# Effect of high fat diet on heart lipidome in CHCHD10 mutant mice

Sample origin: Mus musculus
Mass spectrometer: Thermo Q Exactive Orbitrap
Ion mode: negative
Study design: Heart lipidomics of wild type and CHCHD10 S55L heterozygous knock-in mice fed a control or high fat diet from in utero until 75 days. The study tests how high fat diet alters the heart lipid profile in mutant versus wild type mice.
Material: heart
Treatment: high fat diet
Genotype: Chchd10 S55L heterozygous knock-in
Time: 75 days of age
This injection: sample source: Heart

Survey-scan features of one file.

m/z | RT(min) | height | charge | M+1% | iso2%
926.6111 | 19.89 | 1.3e6 | - | - | -
794.5361 | 19.89 | 1.2e6 | 1 | 48 | -
862.5581 | 19.89 | 1.2e6 | - | - | -
764.5603 | 19.89 | 1.0e6 | 1 | 60 | -
581.5267 | 19.91 | 3.1e7 | 1 | 39 | 8
649.5144 | 19.91 | 2.1e6 | 1 | 38 | 10
598.5168 | 19.95 | 1.1e7 | 1 | 36 | 8
571.4980 | 19.95 | 2.3e6 | 1 | 36 | 28
875.6136 | 19.95 | 8.9e5 | 1 | 52 | -
927.6154 | 19.95 | 7.7e5 | - | - | -
802.5769 | 19.98 | 1.7e6 | 1 | 55 | -
1263.8318 | 19.98 | 1.3e6 | 1 | 77 | 31
806.5687 | 20.02 | 1.1e6 | 1 | 53 | 15
776.5606 | 20.04 | 3.4e7 | 1 | 51 | -
844.5479 | 20.04 | 1.7e6 | 1 | 47 | -
718.5402 | 20.06 | 2.8e6 | 1 | 43 | 11
729.5646 | 20.06 | 1.5e6 | 1 | 23 | 5
1522.1224 | 20.10 | 8.0e5 | 1 | 92 | 51
820.5858 | 20.12 | 7.5e5 | 1 | 57 | -
744.5560 | 20.14 | 9.7e7 | 1 | 46 | 12
1187.7517 | 20.14 | 7.3e6 | - | - | -
812.5433 | 20.14 | 4.0e6 | 1 | 49 | 15
1490.1172 | 20.14 | 2.1e6 | 1 | 83 | 42
807.5507 | 20.14 | 7.8e5 | 1 | 54 | 12
829.5346 | 20.18 | 7.4e5 | 1 | 35 | 12
875.6867 | 20.20 | 2.0e6 | 1 | 55 | 16
764.5605 | 20.20 | 7.5e5 | 1 | 51 | -
805.6448 | 20.24 | 1.2e6 | 1 | 52 | 15
884.6399 | 20.24 | 1.1e6 | - | - | -
846.6240 | 20.25 | 4.2e6 | 1 | 52 | 15
849.6707 | 20.27 | 1.0e6 | 1 | 49 | 15
790.5995 | 20.27 | 7.5e5 | 1 | 48 | 22
800.6270 | 20.29 | 1.7e6 | 1 | 52 | 13
885.6373 | 20.29 | 9.3e5 | 1 | 47 | 12
770.5716 | 20.31 | 9.0e6 | 1 | 48 | 13
1188.7554 | 20.31 | 5.0e6 | 1 | 39 | 12
1209.7341 | 20.31 | 6.9e5 | 1 | 67 | -
817.6459 | 20.33 | 9.5e6 | 1 | 52 | 14
828.5928 | 20.33 | 1.4e6 | 1 | 54 | -
778.5767 | 20.41 | 3.6e7 | 1 | 51 | -
